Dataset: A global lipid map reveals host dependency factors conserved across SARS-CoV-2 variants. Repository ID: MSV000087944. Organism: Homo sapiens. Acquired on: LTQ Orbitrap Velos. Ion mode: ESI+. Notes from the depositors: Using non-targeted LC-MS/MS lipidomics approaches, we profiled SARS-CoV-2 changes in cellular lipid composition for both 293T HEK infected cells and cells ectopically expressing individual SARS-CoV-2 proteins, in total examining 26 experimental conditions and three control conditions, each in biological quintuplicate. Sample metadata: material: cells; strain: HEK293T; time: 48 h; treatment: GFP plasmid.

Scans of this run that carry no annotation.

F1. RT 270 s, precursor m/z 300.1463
90.0833:4 198.0045:4 199.1643:6 201.0953:3 238.2635:100 239.1822:76 253.1697:5 254.3037:17 256.2507:4 258.1764:15 265.0837:3 281.3222:4 282.2812:50 283.2441:29

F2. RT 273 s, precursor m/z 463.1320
288.3076:17 294.9702:17 363.3002:41 370.8131:21 376.3995:22 380.2062:26 381.2164:41 403.2246:27 405.3540:22 417.4788:18 418.3837:55 444.2645:31 445.3113:58 446.1662:100

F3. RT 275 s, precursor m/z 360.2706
118.0395:11 144.8686:5 200.0632:100 212.0539:21 213.1854:30 214.1813:30 256.2387:11 257.2075:6 276.8578:6 278.3129:5 307.2541:14 319.1617:58 337.2769:9 342.2877:69

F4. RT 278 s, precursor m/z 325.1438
142.9394:100 264.2339:37 325.1441:91

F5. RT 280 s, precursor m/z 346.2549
119.1225:46 120.0968:11 163.1425:17 200.1776:27 211.1407:16 240.2531:15 242.2003:25 243.2823:23 264.2524:31 284.2198:20 286.2174:11 305.1715:17 328.2800:100 329.2416:15

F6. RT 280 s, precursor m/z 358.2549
357.3571:12 358.1523:1 358.1721:1 358.1985:3 358.2168:2 358.2544:100 358.3688:30

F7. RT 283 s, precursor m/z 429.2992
88.0365:12 117.1109:23 156.9678:15 308.3203:54 309.2411:16 341.0158:84 371.3012:100 383.2560:16 387.2838:11 393.1020:10 398.2906:17 410.4826:16 411.3512:51 412.2498:34

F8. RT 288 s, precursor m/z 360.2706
118.1345:13 135.0256:4 200.0925:100 212.2220:5 214.1896:43 224.2213:5 267.3316:6 276.3116:10 278.1368:69 279.2250:4 311.1872:4 319.1328:38 341.8549:11 343.3128:16

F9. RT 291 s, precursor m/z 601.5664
291.3435:4 300.2001:6 301.3417:100 307.0070:5 393.3700:5 416.3161:4 467.1647:4 513.4019:4 541.2286:6 543.3839:6 549.4149:4 566.4285:5 584.4363:41 590.1429:8

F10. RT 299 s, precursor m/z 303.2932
240.2336:14 241.2372:30 242.2402:100 303.2923:12

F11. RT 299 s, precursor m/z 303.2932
240.2344:19 241.2297:100 242.2347:34

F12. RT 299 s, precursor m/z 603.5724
208.2032:6 241.2582:7 265.2405:14 301.3331:62 302.2730:100 303.2778:63 321.3705:10 323.3524:18 388.9597:5 421.0368:7 461.5550:8 521.1961:13 524.2121:5 586.4017:19

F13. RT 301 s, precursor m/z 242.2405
68.0558:3 81.0834:6 122.9735:2 184.1528:100 213.2697:38

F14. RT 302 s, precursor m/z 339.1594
81.1119:4 97.1361:10 109.0999:10 142.9707:100 168.1320:3 169.1114:5 185.2084:7 266.9881:6 278.2232:86 279.2959:15 280.1414:3 303.3484:5 311.3441:3 321.3442:47

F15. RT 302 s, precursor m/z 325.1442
142.9394:83 263.2189:4 264.2361:11 325.1439:100

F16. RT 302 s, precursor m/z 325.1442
142.9231:25 262.2881:17 263.2359:100 264.2469:60 290.2805:2 307.3033:5 308.3277:4

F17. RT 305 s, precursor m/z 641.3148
142.9391:9 325.1440:93 326.1472:2 339.1596:100 340.1632:3 641.3136:13

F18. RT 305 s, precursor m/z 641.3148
325.1170:78 326.1281:4 339.1220:100 340.1352:6 445.0482:19 459.1373:8

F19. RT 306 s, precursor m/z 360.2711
209.2202:2 214.2224:5 261.1659:2 272.1682:4 278.2155:21 297.8720:4 299.2924:9 311.2182:100 317.7153:4 319.1648:97 337.4015:2 343.2312:4

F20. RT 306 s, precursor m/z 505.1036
149.1439:11 282.1698:11 304.3101:9 305.0165:18 351.3600:16 364.1817:10 404.4008:14 411.3349:11 441.2753:9 459.4378:17 486.4857:41 487.4380:100 488.3586:16 497.0299:15

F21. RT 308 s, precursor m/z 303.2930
240.2337:17 241.2371:35 242.2402:100 303.2927:20

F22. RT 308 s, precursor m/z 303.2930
240.2470:21 241.2190:100 242.2466:79

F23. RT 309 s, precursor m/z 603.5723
285.7293:12 302.3558:73 323.3977:100 365.7793:11 441.2617:8 444.0677:10 529.0572:13 545.3369:10 559.8965:9 568.2906:7 572.3571:8 585.6477:27 586.5230:24 587.5629:7

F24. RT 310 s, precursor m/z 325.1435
142.8730:100 210.1106:2 223.2274:2 250.1731:2 263.2303:89 264.3156:33 280.1194:2 289.2744:6 293.2889:4 306.2615:3 307.3409:17

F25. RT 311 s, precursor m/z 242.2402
68.9982:7 87.0763:3 98.0597:10 100.0153:5 100.9934:14 142.0358:26 166.2129:14 207.1844:47 213.1010:20 214.2646:10 224.2591:100 225.2459:43

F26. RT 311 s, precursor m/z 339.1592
142.9393:98 302.2848:3 339.1594:100

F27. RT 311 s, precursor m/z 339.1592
111.0598:4 135.1132:3 142.8624:100 153.0797:3 171.1586:3 277.1964:6 278.1651:7 279.3474:8 285.2431:3 293.3465:3 297.3090:8 320.2773:3 321.2980:33 322.3027:5

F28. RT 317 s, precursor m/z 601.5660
301.2205:100 302.2502:12 331.2757:5 415.3560:7 421.3983:7 455.4335:5 483.3902:9 519.2413:14 525.4253:12 543.1285:12 575.7869:8 583.4101:6 584.4707:58 592.3709:11

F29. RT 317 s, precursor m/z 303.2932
240.2341:16 241.2372:30 242.2402:100 303.2923:45

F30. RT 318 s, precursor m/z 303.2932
240.2152:20 241.2289:53 242.2277:100

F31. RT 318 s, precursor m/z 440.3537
146.1410:7 227.0828:6 307.7995:7 355.3111:6 358.4078:12 379.3123:12 395.4231:6 399.0728:8 404.3835:8 409.4304:11 421.3956:24 422.4062:42 423.4423:100 431.9900:15

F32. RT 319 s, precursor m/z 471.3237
117.1245:3 331.7817:5 333.2312:100 392.7036:7 409.8622:3 411.0556:5 413.3394:90 462.7134:11

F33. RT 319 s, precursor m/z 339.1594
142.9395:100 302.2856:4 339.1598:100

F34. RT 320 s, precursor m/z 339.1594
135.1115:4 142.8859:100 177.1742:2 227.2594:2 265.3187:17 268.0887:3 278.2775:4 293.2089:3 297.3024:2 302.3243:81 321.3207:30

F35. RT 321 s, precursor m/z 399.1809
132.0375:1 142.9398:3 143.0113:1 171.9772:1 204.2170:1 209.2546:1 213.0558:3 300.8372:1 324.0182:2 339.1599:5 341.1591:2 368.3359:1 379.3450:1 399.1809:100

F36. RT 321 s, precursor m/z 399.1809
129.0062:4 199.0540:15 202.9267:5 223.1642:4 255.1937:10 273.2776:3 299.1648:100 311.2846:3 338.3486:13 339.2099:27 340.7640:4 358.2579:6 381.3470:12 382.2200:3

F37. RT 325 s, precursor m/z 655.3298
339.1464:100 340.1595:8 459.0386:31 460.0966:2 517.3814:21

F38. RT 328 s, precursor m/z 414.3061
117.1355:4 159.0573:2 218.9604:12 295.2864:7 327.3376:8 337.2797:4 372.7755:3 396.1178:15 397.3615:100

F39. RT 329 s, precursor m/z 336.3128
273.2112:4 275.1835:46 276.2303:15 290.2339:2 291.3365:3 294.2723:3 318.2326:21 319.3379:100

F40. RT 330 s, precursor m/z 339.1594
142.9393:92 302.2860:6 303.2878:3 339.1591:100

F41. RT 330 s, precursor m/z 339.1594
109.1207:5 135.0423:5 142.8450:88 199.2274:5 209.0451:4 247.2619:5 265.2903:17 278.1639:6 297.2166:3 302.2862:100 303.3020:42 304.2991:4 321.2876:31 322.2259:7

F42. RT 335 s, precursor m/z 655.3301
339.1638:100 340.1951:6 459.1269:17 517.4391:32

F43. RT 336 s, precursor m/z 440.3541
88.0402:4 303.2412:5 347.3740:5 358.1577:3 380.3771:4 381.1282:6 386.4231:4 387.8327:10 394.0927:3 395.2069:4 399.2380:7 405.4975:6 422.2885:18 423.3051:100

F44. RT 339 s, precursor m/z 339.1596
91.0545:2 142.9394:95 302.2863:4 339.1595:100

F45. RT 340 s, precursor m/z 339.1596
97.0947:2 142.9358:100 161.9982:2 262.2317:2 279.2859:3 303.3302:22 320.3329:3 321.3246:27

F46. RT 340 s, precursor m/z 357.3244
121.1581:5 181.0727:5 185.0905:3 191.1883:3 197.1642:3 240.2852:39 247.2793:23 283.2504:49 299.2568:100 315.3900:4 325.8573:3 329.1011:5 339.4150:78 340.1577:4

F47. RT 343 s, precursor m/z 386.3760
101.9133:30 116.8470:29 157.1015:100 184.8867:32 271.9041:35 352.0600:37

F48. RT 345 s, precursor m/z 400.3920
102.1014:100 232.1509:14 233.1483:26 299.2813:10 300.2845:3 339.3124:2 382.2894:6

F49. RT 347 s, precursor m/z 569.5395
335.2375:30 384.1287:26 397.8035:21 452.3204:24 463.5201:22 468.0631:25 481.3566:27 505.2865:23 509.0320:25 513.2740:21 524.4927:26 525.7511:33 551.4280:100 552.3964:27

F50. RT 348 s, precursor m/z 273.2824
241.2370:20 242.2400:100 256.2558:18 273.2823:79

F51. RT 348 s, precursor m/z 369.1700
86.0168:13 107.1241:13 142.9647:13 186.0635:14 240.2985:100 271.2629:12 281.2839:29 308.1077:18 310.3313:25 324.2265:17 327.0754:39 337.2942:21 351.2854:96 352.3647:47

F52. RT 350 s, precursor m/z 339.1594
111.1459:2 142.8986:100 212.2654:3 240.2824:3 246.2917:6 247.2775:6 265.2718:7 302.3060:11 303.3428:7 321.2646:13

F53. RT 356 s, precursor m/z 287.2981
240.2341:3 241.2374:23 242.2404:24 287.2983:100

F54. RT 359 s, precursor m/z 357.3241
123.1187:2 190.1352:4 191.2000:7 239.2813:3 247.1589:15 265.2949:39 283.2802:30 295.2843:3 299.3620:100 311.3573:5 315.2381:16 321.3572:4 329.6540:4 339.3780:49

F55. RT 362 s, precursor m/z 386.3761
157.1022:71 177.1681:64 182.0934:55 188.8530:57 204.8496:63 240.2300:100 257.9153:57 266.9024:64 340.1541:52 374.2337:65

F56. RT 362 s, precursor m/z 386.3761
123.0483:7 257.3065:11 281.3033:8 296.3070:9 299.3669:100 300.3676:5 311.3291:6 313.3000:44 340.3649:10 342.2923:10 351.2969:17 368.3269:17 369.4134:35 377.4395:4

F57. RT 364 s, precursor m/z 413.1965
101.0335:13 111.0438:18 244.2904:13 301.2238:30 313.2086:28 323.3270:14 347.4201:12 353.1795:100 355.1814:60 372.3480:33 375.3659:18 377.4457:21 395.3785:73 396.4661:40

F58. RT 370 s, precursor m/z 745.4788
184.1956:59 301.1865:49 383.2088:43 384.1937:62 467.1677:43 474.2163:80 475.1497:58 488.9704:100 535.0477:73 604.6257:47 686.4500:49 722.6918:59 727.6257:69 728.7489:45

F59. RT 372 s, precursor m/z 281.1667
149.0107:9 150.0037:16 151.0309:14 205.1407:23 206.1114:49 207.0754:100

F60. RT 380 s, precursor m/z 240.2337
109.1394:11 125.9978:10 133.1282:23 150.1533:24 164.2072:25 180.2151:43 182.1610:77 194.2140:10 195.1188:27 204.0556:15 212.2325:22 220.7784:8 223.2156:100 225.2492:20

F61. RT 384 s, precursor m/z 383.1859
107.0941:3 142.8896:7 186.9002:4 257.2859:2 271.1884:100 284.2338:2 303.2841:13 321.3656:2 337.3223:3 346.3236:5 347.3993:3 364.3919:3 365.3337:17 366.3005:5

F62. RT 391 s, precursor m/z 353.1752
124.9469:2 142.8742:100 279.3212:2 291.2617:3 292.2397:8 317.3614:3 335.3463:15 336.3088:38

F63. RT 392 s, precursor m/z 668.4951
302.3025:100 353.2792:37 354.1876:23 392.2569:24 457.1376:21 458.1166:33 459.2056:31 501.4619:29 502.4712:67 581.5439:33 587.9071:22 650.1191:73 651.2600:73 658.5712:27

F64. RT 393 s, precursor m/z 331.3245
268.2649:11 269.2685:32 270.2716:100

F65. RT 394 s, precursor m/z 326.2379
106.0765:59 110.8537:53 118.8753:56 119.9904:59 121.0647:55 141.1134:62 144.0664:62 149.9179:59 168.7984:60 169.9718:56 267.9274:59 306.7499:63 315.9655:59 324.0078:100

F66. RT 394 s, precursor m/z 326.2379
88.1089:26 122.0438:8 162.8381:10 167.0888:15 183.1894:64 192.0346:13 209.2504:12 258.0783:7 282.3228:7 291.3081:26 295.3648:8 297.0448:20 308.3357:100 309.3093:83

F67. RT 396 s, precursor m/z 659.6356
221.0224:12 277.2351:11 330.3626:100 331.3452:42 351.4029:43 449.4689:27 460.2622:16 477.4721:10 515.0031:11 585.6420:11 606.9578:12 641.4273:12 642.5451:56 659.6372:16

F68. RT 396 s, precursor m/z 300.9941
165.9787:1 223.1131:11 240.2337:22 300.9940:100

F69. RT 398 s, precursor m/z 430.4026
98.9851:10 99.0548:6 101.9388:5 102.1283:100 107.0175:6 144.1534:6 239.7725:5 273.9898:5 329.3126:11 378.2520:5

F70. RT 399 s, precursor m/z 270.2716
58.0385:2 81.0705:7 97.1099:5 109.1261:4 110.1243:8 112.1464:3 123.1577:6 124.1503:3 137.1615:6 211.0086:23 212.2541:100 213.1522:6 241.3007:22

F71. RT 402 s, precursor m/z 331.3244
115.0871:16 116.0904:9 130.0870:5 131.0906:3 147.1137:4 148.1171:4 149.1184:2 241.2365:3 242.2394:5 268.2646:14 269.2682:37 270.2714:100 331.3239:15

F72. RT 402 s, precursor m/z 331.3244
115.0618:6 116.0590:3 241.2863:3 268.3211:16 269.3088:100 270.2948:36

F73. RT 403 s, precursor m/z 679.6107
131.0713:5 133.0868:29 134.0902:7 165.0919:6 177.1134:9 247.2069:7 248.2110:5 290.2467:46 291.2336:14 292.2367:15 349.0715:4 351.2650:6 351.3000:100 662.4637:5

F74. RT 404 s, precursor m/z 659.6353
133.1180:29 247.9798:19 329.3690:59 331.3256:30 393.1252:21 460.5273:46 478.4308:21 520.5256:21 554.5364:22 557.6444:24 577.3337:100 601.1743:30 641.9556:46 642.6451:94

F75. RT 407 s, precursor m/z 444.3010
193.0968:5 227.2353:5 240.2083:4 264.2575:4 277.1063:5 337.1222:4 345.2836:5 364.2511:12 384.4148:9 391.2544:6 403.2054:5 425.6613:12 426.3694:25 427.2886:100

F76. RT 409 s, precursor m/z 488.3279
168.1139:8 227.1489:9 356.2623:10 359.0148:9 362.1288:11 368.8270:8 407.1107:14 408.3052:47 429.2546:9 443.1739:10 453.4789:13 469.5159:11 470.3769:38 471.3995:100

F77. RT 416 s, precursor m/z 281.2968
94.1274:5 137.1130:5 142.1008:3 149.1020:6 154.0579:4 155.0726:4 199.2277:55 207.2053:7 215.1128:15 239.1731:3 240.1956:4 245.2947:24 253.1854:3 263.1949:100

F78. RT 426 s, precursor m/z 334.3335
92.0585:64 95.0595:28 107.0406:25 124.1422:34 125.0383:27 136.1132:100 137.1170:89 146.1595:28 237.9809:32 324.0194:33

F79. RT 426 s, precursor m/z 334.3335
136.0753:28 137.1129:15 143.1307:2 166.2003:2 194.1444:4 197.1515:3 201.0068:2 243.1176:2 271.2027:5 274.2919:5 277.2513:3 292.0411:2 298.1847:3 317.3639:100

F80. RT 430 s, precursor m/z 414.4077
119.0439:27 164.8841:26 201.1528:25 225.0490:33 271.1564:100 376.3033:27

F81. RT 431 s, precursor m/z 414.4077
271.2769:4 327.3575:60 396.4023:9 397.3425:100

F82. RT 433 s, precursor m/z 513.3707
328.2787:2 373.4455:3 375.3777:100 431.4063:2 452.6903:4 453.4164:3 454.1591:13 455.2561:80 483.7281:2 494.5453:3 495.5313:22 496.4760:31

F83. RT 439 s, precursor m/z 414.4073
100.0038:62 110.9438:57 130.8576:57 149.1922:64 156.0065:54 263.8381:58 268.2473:78 268.2728:100 271.1560:58 317.9795:57 322.1612:62 322.9211:73 327.3019:77 382.3447:59

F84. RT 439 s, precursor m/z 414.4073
88.0622:100 327.2957:54 397.2630:40

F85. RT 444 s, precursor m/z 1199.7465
367.2364:17 439.4125:13 457.2667:16 685.5195:21 899.5286:11 933.4456:12 1041.6667:20 1114.4677:16 1117.3352:28 1123.7803:14 1140.9402:20 1141.7539:100 1157.5123:13 1169.9485:44

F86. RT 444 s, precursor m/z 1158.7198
439.2689:3 457.2079:5 667.3702:6 685.4153:9 785.4102:2 813.2637:3 895.4640:6 913.5749:10 1013.4891:4 1041.7087:4 1105.5795:3 1123.6356:18 1140.1572:4 1141.5651:100

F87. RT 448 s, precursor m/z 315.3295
268.2659:3 269.2686:31 270.2717:45 315.3297:100

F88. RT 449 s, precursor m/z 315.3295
268.3277:14 269.2876:100 270.2749:15

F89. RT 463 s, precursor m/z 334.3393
91.1016:100 92.0788:55 302.3514:4

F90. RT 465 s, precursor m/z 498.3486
104.0550:12 105.0499:4 184.0361:37 185.0381:16 186.0092:8 478.3560:5 479.3505:47 480.3410:100

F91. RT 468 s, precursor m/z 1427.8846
457.3296:24 585.2288:20 685.6106:19 769.5228:21 877.6230:13 911.7288:17 913.7443:34 1140.4288:28 1345.7268:36 1351.7518:44 1352.5122:22 1368.1024:24 1369.8510:100 1370.5085:16
